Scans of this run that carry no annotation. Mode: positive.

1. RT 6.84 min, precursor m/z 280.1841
- DOMINANT (over 60%): 149.0230; 150.0264
- MINOR (5 to 25%): 206.0891; 205.0858
- TRACE (up to 5%): 121.0278; 122.0318

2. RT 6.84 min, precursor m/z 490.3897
- DOMINANT (over 60%): 490.3965
- MAJOR (25 to 60%): 100.1129
- MINOR (5 to 25%): 430.2490
- TRACE (up to 5%): 473.3753; 455.3673; 88.1151

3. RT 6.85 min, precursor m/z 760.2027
- DOMINANT (over 60%): 760.2088
- MAJOR (25 to 60%): 184.0736; 371.1040; 355.0724
- MINOR (5 to 25%): 429.0978; 281.0526; 445.1196
- TRACE (up to 5%): 341.0106; 266.9973; 207.0345; 223.0614; 297.0807

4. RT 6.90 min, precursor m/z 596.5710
- DOMINANT (over 60%): 596.5714
- MAJOR (25 to 60%): 579.4672
- MINOR (5 to 25%): 561.4561; 207.1016; 309.1719; 59.0619; 533.4567; 225.1113; 523.3935
- TRACE (up to 5%): 477.4012; 291.1604; 505.3905; 421.3322; 253.1112; 505.3769; 165.0936; 179.1067; 561.4866; 543.5272; 515.4365; 318.1043; 520.5276

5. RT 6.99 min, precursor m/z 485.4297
- DOMINANT (over 60%): 485.4310
- MAJOR (25 to 60%): 59.0619
- MINOR (5 to 25%): 207.0947; 283.2661; 468.3823; 311.2917; 301.1349; 228.2300; 201.1982; 256.2686; 284.2589
- TRACE (up to 5%): 468.3701; 425.0267; 256.2469; 59.0761; 181.0867; 301.1525; 229.2369; 218.0758; 123.0363; 397.3009

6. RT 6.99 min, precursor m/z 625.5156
- DOMINANT (over 60%): 625.5129
- MINOR (5 to 25%): 59.0631; 608.3884; 347.1734; 211.0888; 608.4097
- TRACE (up to 5%): 207.0287; 430.0859; 413.2504; 347.1655; 302.1386; 88.1129

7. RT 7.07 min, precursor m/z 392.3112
- DOMINANT (over 60%): 149.0228
- MAJOR (25 to 60%): 150.0261
- MINOR (5 to 25%): 167.0333; 280.1634; 168.0367
- TRACE (up to 5%): 279.1592; 71.0871; 262.1523; 113.1320

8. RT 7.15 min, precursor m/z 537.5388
- DOMINANT (over 60%): 537.5358
- MAJOR (25 to 60%): 282.2799
- MINOR (5 to 25%): 299.3071; 281.2968
- TRACE (up to 5%): 519.5073; 282.0557; 519.5251; 504.1141; 281.0568; 416.0587

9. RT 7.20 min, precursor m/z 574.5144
- DOMINANT (over 60%): 574.5185
- MAJOR (25 to 60%): 279.1589
- MINOR (5 to 25%): 149.0227; 205.0850
- TRACE (up to 5%): 296.1839

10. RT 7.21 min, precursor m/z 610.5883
- DOMINANT (over 60%): 610.5895
- MINOR (5 to 25%): 59.0630; 575.5079; 575.4780; 593.4625
- TRACE (up to 5%): 312.2565; 339.2859; 338.2767; 309.2432; 593.5898; 311.2558; 310.2516; 534.5162; 313.2650; 283.2617; 311.3086; 282.2712; 121.1097; 332.2191; 574.4906; 149.0324; 264.2654

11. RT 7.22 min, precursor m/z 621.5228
- DOMINANT (over 60%): 621.5195
- MINOR (5 to 25%): 604.4997; 59.0618; 413.2623; 526.2157; 556.2773
- TRACE (up to 5%): 285.9653; 603.5312; 565.3375; 561.4355; 534.3101; 604.4152; 586.3052; 312.2675; 604.4557; 603.3181; 311.2626; 586.4871; 240.1604; 309.2494; 538.2525; 604.5511

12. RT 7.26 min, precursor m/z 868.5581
- DOMINANT (over 60%): 868.5596
- MAJOR (25 to 60%): 810.5967
- MINOR (5 to 25%): 808.5078; 751.5184
- TRACE (up to 5%): 765.4784; 627.5287; 808.5616; 765.5070; 818.5925; 751.5630; 605.5535; 627.5505; 765.4470; 764.4510; 865.7593; 751.4792

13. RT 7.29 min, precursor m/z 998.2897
- DOMINANT (over 60%): 998.2916
- MINOR (5 to 25%): 355.0707; 371.1008; 429.0880; 445.1188; 963.2496; 503.1074
- TRACE (up to 5%): 281.0520; 341.0195; 266.9982; 519.1323; 297.0842; 223.0613; 221.0808; 519.1552; 415.0436; 295.1002

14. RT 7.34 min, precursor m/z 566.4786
- DOMINANT (over 60%): 465.3951; 566.4812
- MAJOR (25 to 60%): 549.4460
- MINOR (5 to 25%): 195.1021; 531.4700; 549.4684; 447.3685; 548.5307; 419.3853
- TRACE (up to 5%): 205.1088; 213.1090; 165.0526; 177.0861; 167.1025; 167.1107; 149.0963; 149.1061; 288.1315; 505.4558

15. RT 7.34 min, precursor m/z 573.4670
- DOMINANT (over 60%): 573.4672
- MINOR (5 to 25%): 556.4604
- TRACE (up to 5%): 59.0618; 555.4071; 59.0685; 455.2232; 412.3382; 384.3181; 355.2791

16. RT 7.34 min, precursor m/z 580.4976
- DOMINANT (over 60%): 517.4603
- MAJOR (25 to 60%): 302.1436; 301.1400
- MINOR (5 to 25%): 580.5023; 545.4486
- TRACE (up to 5%): 563.4698

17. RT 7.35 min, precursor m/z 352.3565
- DOMINANT (over 60%): 352.3555
- MAJOR (25 to 60%): 74.0978
- TRACE (up to 5%): 86.1015; 317.1561; 310.1806; 153.1009; 149.0312; 142.1261; 205.0806; 88.1091

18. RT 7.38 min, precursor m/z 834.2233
- DOMINANT (over 60%): 834.2155
- MINOR (5 to 25%): 371.0994; 355.0678; 445.1178; 429.0912; 341.0193
- TRACE (up to 5%): 281.0501; 266.9971; 223.0614; 297.0842; 503.1034; 207.0338

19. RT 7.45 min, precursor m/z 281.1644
- DOMINANT (over 60%): 151.0275; 150.0255
- MAJOR (25 to 60%): 149.0220; 281.1651
- MINOR (5 to 25%): 207.0909; 206.0881
- TRACE (up to 5%): 205.0856; 122.0307; 121.0290; 123.0309

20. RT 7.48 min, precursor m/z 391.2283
- DOMINANT (over 60%): 149.0229
- MINOR (5 to 25%): 167.0334; 279.1594
- TRACE (up to 5%): 71.0867; 261.1490; 113.1319

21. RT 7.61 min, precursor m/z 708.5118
- DOMINANT (over 60%): 708.5135; 663.4548
- MAJOR (25 to 60%): 607.3909
- MINOR (5 to 25%): 551.3275; 495.2646
- TRACE (up to 5%): 439.1997

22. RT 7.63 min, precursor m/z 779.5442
- DOMINANT (over 60%): 116.1429; 744.6404
- MAJOR (25 to 60%): 117.1001; 743.4598; 664.4693; 744.6058; 474.3286
- MINOR (5 to 25%): 117.1483; 719.4600; 221.0438; 615.4866; 116.0263; 762.6318; 665.4618; 663.4389; 356.0777; 770.6659; 117.0273; 462.2853; 744.5863

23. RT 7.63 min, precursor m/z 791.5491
- DOMINANT (over 60%): 791.5470
- MAJOR (25 to 60%): 129.1004
- MINOR (5 to 25%): 685.4360; 87.0557
- TRACE (up to 5%): 606.5526; 184.0730; 129.1366; 185.0674; 663.4589; 186.0786; 606.5829

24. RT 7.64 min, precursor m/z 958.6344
- DOMINANT (over 60%): 663.4501
- MINOR (5 to 25%): 680.4783; 607.3882
- TRACE (up to 5%): 958.6212; 551.3344

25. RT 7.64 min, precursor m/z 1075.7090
- DOMINANT (over 60%): 1075.7144; 685.4354
- MINOR (5 to 25%): 413.2664
- TRACE (up to 5%): 1041.2903

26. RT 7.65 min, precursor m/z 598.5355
- DOMINANT (over 60%): 563.5023
- MAJOR (25 to 60%): 299.2576; 339.2901
- MINOR (5 to 25%): 327.2909; 311.2560; 581.5152
- TRACE (up to 5%): 581.5421; 121.1022; 313.2663; 313.2852

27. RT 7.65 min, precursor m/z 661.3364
- DOMINANT (over 60%): 340.2921; 339.2896; 644.5291
- MAJOR (25 to 60%): 626.5306; 361.2826; 644.5638; 362.2763; 626.5091
- MINOR (5 to 25%): 287.2396; 362.2962; 301.1492; 337.2629; 259.2160; 270.2362; 203.1826; 644.4857; 189.1570; 288.2367; 643.5473; 625.5149; 269.2332; 269.2462

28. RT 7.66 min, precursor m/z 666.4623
- DOMINANT (over 60%): 666.4702
- MINOR (5 to 25%): 610.4056; 554.3392; 553.3349; 497.2743; 498.2757; 609.4025
- TRACE (up to 5%): 441.2213; 442.2183; 552.3314; 440.2086; 496.2668; 496.2881; 385.1434; 551.5107; 496.2531; 386.1517; 439.1890

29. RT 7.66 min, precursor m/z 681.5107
- DOMINANT (over 60%): 664.4583
- MAJOR (25 to 60%): 608.3960
- MINOR (5 to 25%): 552.3337; 496.2698; 495.2668; 551.3306; 607.3921
- TRACE (up to 5%): 440.2073; 663.4537; 439.2041

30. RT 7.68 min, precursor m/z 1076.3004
- DOMINANT (over 60%): 1076.3113
- MINOR (5 to 25%): 686.4392; 1041.2666; 685.4349
- TRACE (up to 5%): 373.1014; 355.0730; 447.1241; 357.0674; 431.0876; 371.1024; 356.0713; 413.2697; 372.1037; 446.1202; 429.0916; 445.1245; 281.0501; 430.0867; 505.1029; 448.1172; 374.0975; 358.0691

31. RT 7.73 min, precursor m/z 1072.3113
- DOMINANT (over 60%): 1072.3082
- MINOR (5 to 25%): 355.0698; 371.1017; 1037.2726; 445.1208; 429.0891
- TRACE (up to 5%): 503.1071; 341.0173; 281.0511; 519.1389; 266.9972; 577.1267; 664.4551; 297.0821; 221.0827; 1021.2449; 415.0363; 223.0630; 815.2099

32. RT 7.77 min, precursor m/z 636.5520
- DOMINANT (over 60%): 601.5184; 636.5555
- MAJOR (25 to 60%): 339.2885
- MINOR (5 to 25%): 337.2742; 619.5304; 365.3044; 311.2585; 313.2726
- TRACE (up to 5%): 363.2898; 263.2377; 245.2257

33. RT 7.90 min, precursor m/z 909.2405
- DOMINANT (over 60%): 909.2355
- MINOR (5 to 25%): 371.0983; 355.0703; 372.1036; 356.0678; 446.1204; 445.1210
- TRACE (up to 5%): 429.0924; 430.0869; 281.0501; 341.0163; 342.0187; 282.0516; 297.0854; 266.9971; 223.0656; 520.1361; 267.9984; 298.0864; 802.1561

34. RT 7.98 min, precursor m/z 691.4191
- DOMINANT (over 60%): 413.2652
- MAJOR (25 to 60%): 691.4194; 301.1411

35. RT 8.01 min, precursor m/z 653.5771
- DOMINANT (over 60%): 653.5781
- MINOR (5 to 25%): 59.0619
- TRACE (up to 5%): 413.2669; 636.5596; 375.2182; 301.1330; 88.1133; 636.4689; 576.5134; 635.6306; 548.4655; 262.1241; 375.3098

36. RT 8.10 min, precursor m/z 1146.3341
- DOMINANT (over 60%): 1146.3311
- MINOR (5 to 25%): 1111.2893; 371.1008; 355.0696; 429.0898; 445.1192
- TRACE (up to 5%): 503.1055; 281.0524; 341.0168; 519.1395; 577.1239; 221.0803; 266.9994; 415.0329; 651.1411; 297.0827; 223.0651; 1095.2712

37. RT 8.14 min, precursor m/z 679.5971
- DOMINANT (over 60%): 679.6006
- MAJOR (25 to 60%): 663.4523
- MINOR (5 to 25%): 662.4543; 59.0626; 567.3173; 511.2275; 662.4818; 564.4976; 551.3243; 511.2550
- TRACE (up to 5%): 581.5442; 291.2328; 221.1528; 292.2386; 133.0882; 619.2748; 581.5135; 134.0931; 677.3126; 623.3436; 343.2166; 607.4095

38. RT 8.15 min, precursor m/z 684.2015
- DOMINANT (over 60%): 684.2037
- MINOR (5 to 25%): 429.0889; 341.0184; 355.0702
- TRACE (up to 5%): 221.0843; 281.0504; 207.0310; 400.9833; 266.9990; 489.0536; 147.0658; 415.0435; 651.1450; 474.9934; 324.9889

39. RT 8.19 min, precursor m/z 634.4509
- DOMINANT (over 60%): 634.4549
- MINOR (5 to 25%): 617.4257; 616.6082
- TRACE (up to 5%): 291.2323; 133.0880; 247.2049; 250.2554; 165.0925; 177.1073; 491.2711; 491.2956; 89.0588; 317.2487; 632.4542; 617.5181; 616.5755; 221.1397; 598.5909; 175.0902; 275.2351; 335.2445

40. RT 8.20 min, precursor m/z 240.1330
- DOMINANT (over 60%): 240.1344; 127.0854
- MINOR (5 to 25%): 85.0392; 198.0885; 223.1499; 158.0119; 180.9752; 154.0829; 197.0901; 139.0892; 223.1153; 84.0848; 170.0904; 153.1029; 85.0485; 156.0849; 98.9727
- TRACE (up to 5%): 123.0487; 198.1586; 105.0749; 181.0980; 88.1139

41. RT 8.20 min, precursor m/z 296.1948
- DOMINANT (over 60%): 149.0228
- MINOR (5 to 25%): 279.1571; 205.0847
- TRACE (up to 5%): 121.0289

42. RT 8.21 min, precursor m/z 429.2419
- DOMINANT (over 60%): 429.2406
- MINOR (5 to 25%): 411.3046; 88.1127
- TRACE (up to 5%): 412.3214; 102.1294; 59.0599

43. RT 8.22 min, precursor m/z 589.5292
- DOMINANT (over 60%): 589.5327
- MAJOR (25 to 60%): 59.0626
- TRACE (up to 5%): 311.1360

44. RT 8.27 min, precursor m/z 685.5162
- DOMINANT (over 60%): 685.5131
- MAJOR (25 to 60%): 430.0915
- MINOR (5 to 25%): 429.0872; 342.0178; 341.0172; 356.0699; 355.0674; 221.0846
- TRACE (up to 5%): 207.0293; 281.0493; 400.9831; 266.9996; 222.0817

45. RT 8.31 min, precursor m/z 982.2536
- DOMINANT (over 60%): 982.2589
- MINOR (5 to 25%): 371.1021; 355.0710; 445.1206; 429.0891
- TRACE (up to 5%): 341.0167; 281.0508; 519.1356; 266.9990; 503.1095; 297.0827; 223.0668; 521.1238; 979.1367

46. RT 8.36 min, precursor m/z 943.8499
- DOMINANT (over 60%): 943.8458
- TRACE (up to 5%): 883.8720; 665.5923; 59.0628; 883.5732; 665.6230; 553.4653; 883.6257; 907.7278; 834.5094; 413.2604; 413.2739; 619.5054; 553.3698; 341.3019; 883.9844; 738.2008; 669.5233; 664.5901; 620.5193; 299.2502; 926.6337

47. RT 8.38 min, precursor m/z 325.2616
- DOMINANT (over 60%): 88.1126
- MAJOR (25 to 60%): 149.0196; 280.1723; 242.1940
- MINOR (5 to 25%): 205.0815; 280.1596; 224.1715; 325.2640; 150.0319; 284.1634; 266.1084; 283.1899; 242.1732; 224.1335; 158.9724; 223.1115; 150.0203; 141.1290; 266.1844; 264.8872; 198.1634; 164.9219

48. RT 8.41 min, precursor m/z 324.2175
- DOMINANT (over 60%): 324.2196; 149.0229
- MAJOR (25 to 60%): 279.1573
- MINOR (5 to 25%): 205.0868; 307.2406; 279.0933; 223.1132
- TRACE (up to 5%): 282.1801; 139.0799; 180.0707; 139.0183; 223.0992; 239.1438; 87.0467

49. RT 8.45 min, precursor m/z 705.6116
- DOMINANT (over 60%): 705.6049
- MINOR (5 to 25%): 620.5326; 647.5729; 645.5498
- TRACE (up to 5%): 184.0677; 59.0601; 645.3465; 59.0666; 645.5079

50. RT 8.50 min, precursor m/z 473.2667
- DOMINANT (over 60%): 473.2678
- MINOR (5 to 25%): 413.2664; 59.0627
- TRACE (up to 5%): 301.1349; 456.3955; 368.9535; 200.0634; 415.2779; 456.3413; 413.0436; 357.1531; 415.2870; 429.1729; 415.0339; 455.2339; 301.1548; 88.1102; 414.2464; 414.2780; 352.9405; 327.9286; 325.1588

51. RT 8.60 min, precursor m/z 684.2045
- DOMINANT (over 60%): 684.2012
- MINOR (5 to 25%): 429.0868; 341.0182; 355.0695
- TRACE (up to 5%): 221.0833; 281.0510; 207.0324; 400.9846; 266.9967; 147.0642; 295.0987; 667.4625; 475.0124; 682.0114; 445.1212

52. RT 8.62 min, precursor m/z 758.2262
- DOMINANT (over 60%): 758.2216
- MINOR (5 to 25%): 281.0497; 503.1071; 429.0882; 341.0173
- TRACE (up to 5%): 355.0692; 415.0359; 221.0833; 147.0645; 207.0322; 326.9658; 295.1030; 266.9958

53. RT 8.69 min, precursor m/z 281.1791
- DOMINANT (over 60%): 151.0278; 150.0260
- MAJOR (25 to 60%): 149.0229
- MINOR (5 to 25%): 207.0908; 206.0895
- TRACE (up to 5%): 205.0846; 121.0287; 122.0312; 123.0333

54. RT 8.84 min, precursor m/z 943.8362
- DOMINANT (over 60%): 943.8428
- TRACE (up to 5%): 59.0628; 883.5929; 644.5494; 926.8130

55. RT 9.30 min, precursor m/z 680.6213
- DOMINANT (over 60%): 663.4545
- MAJOR (25 to 60%): 680.6195; 607.3887
- MINOR (5 to 25%): 551.3278; 495.2657
- TRACE (up to 5%): 439.2037

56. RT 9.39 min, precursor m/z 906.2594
- DOMINANT (over 60%): 906.2634
- MINOR (5 to 25%): 429.0897; 355.0706
- TRACE (up to 5%): 341.0181; 281.0516; 221.0847; 503.1044; 889.2381; 295.1039; 415.0392; 207.0329; 400.9807; 369.1219; 266.9985; 147.0652; 489.0593; 577.1271

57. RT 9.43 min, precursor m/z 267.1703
- DOMINANT (over 60%): 164.9533
- MAJOR (25 to 60%): 98.9838; 184.1789; 149.0216
- MINOR (5 to 25%): 151.0280; 237.1367; 184.1413; 192.9636; 155.0459; 225.0936; 150.0256; 166.0975; 249.1771; 84.0803; 211.1080; 167.1566; 184.9730; 183.1485; 208.1834; 225.1294; 140.0755; 105.0291

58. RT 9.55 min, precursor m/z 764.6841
- DOMINANT (over 60%): 764.6752
- MAJOR (25 to 60%): 493.4245
- MINOR (5 to 25%): 465.3928; 547.4727; 521.4565; 102.1278; 519.4388; 575.5024
- TRACE (up to 5%): 549.4860; 603.5374; 579.5361; 491.4109; 747.6532; 663.4518; 467.4085; 729.6113; 413.2697

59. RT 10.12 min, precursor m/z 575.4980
- DOMINANT (over 60%): 575.4998
- MAJOR (25 to 60%): 280.1610; 279.1562
- MINOR (5 to 25%): 149.0223; 205.0853; 206.0883; 150.0268
- TRACE (up to 5%): 296.1906; 297.1918; 515.1586; 69.0729; 297.1796

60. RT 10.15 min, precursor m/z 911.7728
- DOMINANT (over 60%): 911.7792
- MAJOR (25 to 60%): 826.6949
- MINOR (5 to 25%): 851.7061; 853.7109
- TRACE (up to 5%): 894.6429; 59.0617; 853.7515; 818.5254; 848.5733; 832.5082; 832.5353; 875.7141; 564.5024; 852.7111; 851.7589; 832.5644; 818.4897; 878.6214; 864.5781; 593.2714; 908.9107; 864.6059

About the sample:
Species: Homo sapiens
Strain: HuH-7 Lok
Material: cultured hepatoma cells
Medium: delipidated serum DMEM
Time: 24 h
Method: positive mode QTOF lipidomics
Treatment: oleic acid 200 uM
Genotype: empty vector control
Project: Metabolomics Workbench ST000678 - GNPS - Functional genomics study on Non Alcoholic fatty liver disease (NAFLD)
